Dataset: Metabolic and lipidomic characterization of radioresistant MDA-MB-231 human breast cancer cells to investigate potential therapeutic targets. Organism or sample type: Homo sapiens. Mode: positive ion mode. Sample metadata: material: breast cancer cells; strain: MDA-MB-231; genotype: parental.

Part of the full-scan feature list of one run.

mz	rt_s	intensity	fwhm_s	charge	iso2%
810.2	89	1.8e4	1	-	-
1169.4	89	1.8e4	7	1	-
813.4	89	1.7e4	11	-	-
690.4	89	2.3e4	1	-	-
612.1	89	2.1e4	7	-	-
734.1	89	2.1e4	1	-	-
778.3	89	2.0e4	2	-	-
703.6	89	1.9e4	8	-	-
812.0	89	1.6e4	2	-	-
594.9	89	3.1e4	3	-	-
611.1	89	3.0e4	7	-	-
810.5	89	2.8e4	10	-	-
593.5	89	1.8e4	5	-	-
625.7	89	1.8e4	4	-	-
777.4	89	1.7e4	6	-	-
808.0	89	1.7e4	6	-	-
599.8	89	1.6e4	1	-	-
986.8	89	1.6e4	1	-	-
746.5	89	3.5e4	4	-	-
833.1	89	2.4e4	10	-	-
1169.4	89	2.0e4	7	1	-
1039.5	89	2.2e4	5	1	-
1057.6	89	1.8e4	7	-	-
601.0	89	1.7e4	1	-	-
817.9	89	2.6e4	4	-	-
768.4	89	2.5e4	8	-	-
1015.6	89	1.8e4	7	-	-
759.7	89	3.2e4	7	-	-
576.6	89	2.7e4	8	-	-
817.6	89	2.7e4	8	-	-
1042.1	89	2.6e4	8	-	-
730.5	89	2.3e4	8	-	-
797.1	89	2.1e4	24	-	-
1015.0	89	2.1e4	3	-	-
565.2	89	1.9e4	6	-	-
1070.6	89	1.7e4	4	-	-
537.0	89	1.6e4	2	-	-
762.5	89	3.3e4	9	-	-
769.6	89	2.1e4	3	-	-
633.0	89	1.9e4	2	-	-
775.6	89	1.8e4	1	-	-
945.1	89	1.8e4	4	-	-
590.8	89	1.8e4	4	-	-
719.4	89	1.7e4	4	-	-
599.4	89	1.6e4	1	-	-
532.2	90	3.2e4	3	-	-
610.0	90	2.9e4	5	-	-
594.2	90	2.6e4	4	-	-
685.0	90	1.9e4	6	-	-
707.5	90	1.8e4	5	-	-
1069.9	90	1.8e4	3	-	-
671.6	90	1.6e4	4	-	-
895.8	90	3.0e4	6	-	-
1036.5	90	2.3e4	1	-	-
704.5	90	2.3e4	8	-	-
775.4	90	2.4e4	5	-	-
748.5	90	2.3e4	11	-	-
504.7	90	2.2e4	4	-	-
687.9	90	1.9e4	6	-	-
795.2	90	1.9e4	1	-	-
1155.4	90	1.8e4	3	-	-
580.9	90	1.7e4	2	-	-
1041.5	90	2.2e4	7	1	-
586.4	90	1.6e4	1	-	-
799.9	90	2.5e4	5	-	-
576.1	90	2.2e4	1	-	-
823.7	90	2.0e4	8	-	-
806.6	90	1.8e4	7	-	-
565.2	90	1.8e4	7	-	-
824.3	90	1.7e4	2	1	-
1032.7	90	1.7e4	5	-	-
808.3	90	2.0e4	1	-	-
595.4	90	2.0e4	1	-	-
782.1	90	1.7e4	2	-	-
793.4	90	1.7e4	4	1	-
1060.3	90	1.7e4	6	-	-
769.5	90	1.7e4	2	-	-
784.0	90	1.7e4	2	-	-
718.5	90	3.0e4	4	-	-
1035.4	90	2.7e4	3	-	-
834.5	90	2.3e4	5	-	-
986.5	90	2.1e4	6	-	-
836.4	90	1.8e4	9	1	-
600.6	90	1.7e4	7	-	-
586.0	90	1.7e4	4	-	-
984.1	90	1.6e4	2	-	-
770.5	90	2.2e4	4	-	-
735.4	90	1.9e4	2	-	-
834.0	90	1.8e4	2	-	-
820.6	91	2.6e4	2	-	-
1037.8	91	2.2e4	5	-	-
894.7	91	2.0e4	2	-	-
609.1	91	2.0e4	2	-	-
792.6	91	2.0e4	4	-	-
641.1	91	1.8e4	3	-	-
985.9	91	1.7e4	5	-	-
1168.4	91	2.8e4	2	-	-
811.3	91	2.3e4	3	-	-
744.6	91	2.1e4	4	1	-
626.9	91	2.0e4	6	-	-
842.7	91	1.8e4	5	-	-
686.3	91	1.7e4	2	-	-
719.4	91	2.0e4	4	-	-
684.1	91	1.9e4	3	-	-
1064.0	91	1.8e4	2	-	-
734.5	91	3.3e4	3	-	-
794.6	91	2.4e4	1	-	-
627.0	91	2.3e4	5	-	-
1008.2	91	1.8e4	6	-	-
906.2	91	1.7e4	3	-	-
685.2	91	1.7e4	6	-	-
921.0	91	1.6e4	3	-	-
564.2	91	2.6e4	8	-	-
1036.1	91	2.6e4	8	-	-
592.9	91	2.3e4	9	-	-
522.5	91	1.9e4	8	-	-
533.2	91	1.7e4	4	-	-
1085.5	91	1.7e4	3	1	-
721.5	91	2.9e4	6	-	-
775.0	91	2.7e4	5	-	-
832.3	91	2.1e4	5	-	-
822.5	91	2.1e4	6	-	-
790.9	91	1.8e4	3	-	-
835.6	91	1.8e4	2	1	-
750.3	91	1.6e4	10	-	-
1085.9	91	1.6e4	1	-	-
762.6	91	3.5e4	5	-	-
815.4	91	2.6e4	3	-	-
790.5	91	2.5e4	5	-	-
593.8	91	2.1e4	1	-	-
773.7	91	1.8e4	9	-	-
617.0	91	1.8e4	3	-	-
1170.5	91	1.7e4	2	-	-
792.4	91	1.6e4	5	-	-
593.0	91	3.0e4	6	-	-
1036.6	91	2.4e4	7	-	-
1034.5	91	2.0e4	2	-	-
630.7	91	1.6e4	3	-	-
814.8	92	2.3e4	7	-	-
812.5	92	2.1e4	7	-	-
806.3	92	1.9e4	7	1	-
769.4	92	1.7e4	4	-	-
1027.6	92	2.3e4	2	-	-
1015.3	92	2.2e4	4	-	-
1071.8	92	2.0e4	1	-	-
617.1	92	1.8e4	1	-	-
790.2	92	2.5e4	3	-	-
585.1	92	2.5e4	6	1	-
592.4	92	2.4e4	2	-	-
944.1	92	1.8e4	4	-	-
987.4	92	1.6e4	6	-	-
720.9	92	3.0e4	1	-	-
1040.7	92	2.1e4	2	-	-
671.2	92	2.0e4	5	-	-
895.2	92	2.0e4	3	-	-
522.8	92	1.9e4	7	-	-
1017.4	92	1.7e4	1	-	-
535.4	92	1.7e4	1	-	-
774.7	92	2.5e4	6	-	-
1032.3	92	2.2e4	4	1	-
1072.3	92	1.8e4	12	1	-
780.5	92	1.6e4	5	1	-
641.1	92	1.6e4	4	-	-
792.3	92	1.6e4	1	-	-
730.6	92	1.6e4	5	-	-
532.2	92	2.9e4	2	-	-
985.2	92	2.6e4	5	-	-
776.2	92	2.3e4	22	-	-
608.3	92	2.1e4	6	-	-
776.4	92	2.0e4	2	-	-
480.6	92	1.9e4	4	-	-
1170.1	92	1.6e4	2	-	-
809.6	92	2.3e4	11	-	-
784.0	92	2.3e4	5	-	-
611.8	92	2.2e4	4	-	-
794.7	92	2.1e4	4	-	-
616.0	92	1.7e4	2	-	-
834.2	92	1.7e4	6	-	-
599.7	92	1.6e4	5	-	-
1070.1	92	1.6e4	1	-	-
821.2	92	2.3e4	6	-	-
814.7	92	2.1e4	3	-	-
1033.8	92	2.0e4	3	-	-
598.8	92	1.9e4	3	-	-
759.4	92	2.9e4	6	-	-
733.8	92	2.6e4	2	-	-
732.0	92	2.2e4	2	-	-
799.2	92	2.1e4	4	-	-
824.9	92	2.1e4	10	-	-
1168.5	92	1.9e4	1	1	-
684.0	92	1.8e4	2	-	-
1042.0	92	1.6e4	3	-	-
825.0	93	1.7e4	2	-	-
705.5	93	1.6e4	5	-	-
1038.4	93	1.6e4	3	-	-
810.6	93	2.7e4	11	-	-
790.5	93	2.5e4	4	-	-
832.8	93	2.3e4	1	1	-
826.4	93	1.9e4	1	-	-
1039.3	93	1.8e4	1	1	-
750.4	93	1.7e4	3	-	-
782.6	93	3.0e4	4	-	-
1044.8	93	2.3e4	1	-	-
809.7	93	2.3e4	7	-	-
772.7	93	2.3e4	9	-	-
822.9	93	2.2e4	2	-	-
798.0	93	2.1e4	7	-	-
748.6	93	2.1e4	5	-	-
796.8	93	2.0e4	5	-	-
769.5	93	1.9e4	1	1	-
631.1	93	1.8e4	1	-	-
1029.3	93	1.7e4	2	-	-
703.7	93	1.7e4	1	-	-
806.4	93	1.6e4	3	-	-
1031.3	93	1.6e4	4	-	-
576.7	93	2.7e4	7	-	-
790.1	93	2.5e4	10	1	-
684.2	93	2.3e4	5	-	-
627.0	93	2.2e4	3	-	-
576.4	93	2.1e4	3	-	-
775.0	93	2.1e4	2	1	-
1168.6	93	2.0e4	3	-	-
625.0	93	1.9e4	8	-	-
1042.5	93	1.9e4	8	-	-
564.3	93	3.2e4	3	-	-
1168.2	93	3.1e4	2	-	-
896.1	93	2.8e4	6	-	-
985.5	93	2.6e4	10	-	-
585.3	93	2.5e4	5	-	-
1034.7	93	2.4e4	3	-	-
590.7	93	2.1e4	3	1	-
797.1	93	1.9e4	3	-	-
1033.9	93	1.9e4	3	-	-
946.3	93	1.8e4	2	-	-
756.5	93	1.8e4	11	-	-
1070.3	93	1.8e4	2	-	-
522.8	93	1.8e4	5	-	-
670.2	93	1.7e4	2	-	-
580.0	93	1.7e4	4	-	-
1087.2	93	1.6e4	3	-	-
944.4	93	1.6e4	3	-	-
733.5	93	3.5e4	2	-	-
814.9	93	3.0e4	2	-	-
532.4	93	2.8e4	2	1	-
768.6	93	2.6e4	3	-	-
1044.3	93	2.1e4	2	-	-
592.7	93	2.1e4	2	-	-
835.0	93	2.0e4	2	-	-
833.5	93	2.0e4	23	-	-
594.1	93	2.0e4	3	-	-
775.4	93	1.9e4	2	-	-
689.7	93	1.6e4	2	-	-
817.9	93	2.9e4	4	-	-
703.6	93	2.7e4	5	-	-
579.3	93	2.6e4	3	-	-
593.3	93	2.5e4	3	-	-
799.6	93	2.3e4	3	-	-
1041.7	93	1.9e4	2	1	-
1044.1	93	1.9e4	4	-	-
735.7	93	1.9e4	3	-	-
795.9	93	1.8e4	6	-	-
564.6	93	1.8e4	7	-	-
752.4	93	1.6e4	2	-	-
798.0	93	1.6e4	3	-	-
795.2	93	1.6e4	2	-	-
831.1	93	1.6e4	4	-	-
820.0	93	3.4e4	2	-	-
610.1	93	2.5e4	2	-	-
808.7	93	2.3e4	7	-	-
824.6	93	2.3e4	3	-	-
791.3	93	2.3e4	2	-	-
704.6	93	2.3e4	5	-	-
986.3	93	2.1e4	2	-	-
596.0	93	2.0e4	3	-	-
896.6	93	1.9e4	5	-	-
790.8	93	1.9e4	3	-	-
833.3	93	1.8e4	4	-	-
1038.7	93	1.7e4	4	-	-
821.6	93	1.6e4	3	-	-
680.0	93	1.6e4	2	-	-
1057.9	94	2.7e4	1	1	-
1039.6	94	2.4e4	1	-	-
719.7	94	1.7e4	6	-	-
538.4	94	1.7e4	1	-	-
749.5	94	1.6e4	2	-	-
706.6	94	2.7e4	4	-	-
508.6	94	2.3e4	2	-	-
774.4	94	2.0e4	2	-	-
773.3	94	1.9e4	10	-	-
623.3	94	1.8e4	4	-	-
763.4	94	1.8e4	2	-	-
537.3	94	1.8e4	4	-	-
769.6	94	1.7e4	2	-	-
935.2	94	1.7e4	1	-	-
832.0	94	1.6e4	2	-	-
610.9	94	3.5e4	3	-	-
774.7	94	2.6e4	2	-	-
1033.6	94	2.1e4	2	1	-
823.3	94	2.0e4	7	-	-
537.2	94	2.0e4	4	-	-
822.2	94	1.9e4	2	1	-
768.8	94	1.9e4	1	-	-
1089.6	94	1.8e4	2	1	-
613.0	94	1.8e4	8	-	-
748.0	94	1.6e4	2	-	-
579.0	94	3.3e4	3	1	-
816.8	94	2.9e4	1	1	-
784.2	94	2.2e4	2	-	-
789.8	94	2.1e4	1	-	-
812.7	94	1.9e4	1	1	-
825.0	94	1.9e4	3	-	-
721.7	94	1.9e4	2	-	-
675.8	94	1.7e4	3	-	-
770.5	94	1.6e4	1	-	-
718.5	94	3.3e4	4	-	-
758.2	94	3.3e4	2	-	-
1035.7	94	2.8e4	6	1	-
836.6	94	2.1e4	3	-	-
1089.1	94	1.8e4	1	-	-
821.8	94	1.8e4	1	-	-
835.3	94	1.8e4	1	-	-
772.6	94	1.7e4	1	-	-
784.9	94	3.1e4	1	-	-
896.2	94	2.6e4	3	1	-
805.2	94	2.5e4	5	-	-
718.6	94	2.1e4	2	-	-
1071.5	94	2.0e4	8	1	-
576.1	94	1.9e4	2	-	-
1168.0	94	1.9e4	1	1	-
609.5	94	1.8e4	1	-	-
792.6	94	1.7e4	2	1	-
616.1	94	1.7e4	2	-	-
825.1	94	1.7e4	2	-	-
825.4	94	1.6e4	0	-	-
813.1	94	1.6e4	1	-	-
670.8	94	1.6e4	4	-	-
595.0	94	3.4e4	8	1	-
762.2	94	3.3e4	2	-	-
706.6	94	2.8e4	1	1	-
783.3	94	2.4e4	2	-	-
1037.5	94	2.4e4	1	-	-
1036.0	94	2.4e4	2	1	-
798.8	94	2.2e4	8	-	-
813.7	94	2.1e4	6	-	-
1037.8	94	2.0e4	4	-	-
986.7	94	1.9e4	4	-	-
825.8	94	1.8e4	2	-	-
690.7	94	1.8e4	2	-	-
832.7	94	1.8e4	1	-	-
598.6	94	1.8e4	1	-	-
824.0	94	1.8e4	1	-	-
734.1	94	1.7e4	1	-	-
625.1	94	1.7e4	7	-	-
1054.5	94	1.6e4	7	1	-
766.5	94	1.6e4	3	-	-
820.7	94	3.0e4	5	-	-
532.2	94	3.0e4	3	1	-
811.5	94	2.5e4	1	-	-
611.1	94	2.4e4	1	-	-
809.6	94	2.0e4	1	-	-
703.6	94	1.9e4	1	-	-
795.4	94	1.9e4	1	-	-
704.7	94	1.6e4	1	-	-
778.5	94	1.6e4	1	-	-
1009.6	95	3.0e4	0	-	-
820.8	95	2.5e4	2	-	-
810.7	95	2.4e4	5	-	-
609.2	95	2.4e4	3	-	-
600.2	95	2.4e4	1	1	-
610.6	95	2.3e4	1	-	-
600.9	95	2.0e4	5	-	-
808.9	95	1.7e4	1	-	-
735.5	95	1.7e4	1	-	-
594.7	95	3.1e4	1	-	-
730.6	95	2.0e4	1	-	-
689.4	95	1.9e4	1	-	-
677.2	95	1.7e4	3	-	-
615.3	95	2.7e4	1	-	-
615.1	95	2.7e4	1	-	-
630.9	95	2.2e4	1	-	-
633.1	95	1.9e4	3	-	-
630.6	96	3.2e4	1	1	-
631.2	96	2.9e4	1	1	-
632.8	96	2.9e4	1	-	-
617.0	96	2.6e4	1	-	-
616.7	96	2.4e4	3	1	-
600.7	96	2.3e4	8	-	-
630.1	96	1.9e4	1	-	-
645.9	96	1.9e4	1	-	-
613.2	96	1.9e4	3	-	-
629.0	96	1.8e4	1	-	-
647.2	96	1.8e4	1	-	-
614.1	96	1.7e4	1	-	-
597.9	96	1.6e4	1	-	-
782.7	96	3.3e4	1	-	-
786.7	96	3.3e4	1	-	-
746.6	96	2.8e4	1	1	-
720.7	96	2.8e4	1	1	-
758.7	96	2.2e4	1	-	-
1011.5	96	2.1e4	1	1	-
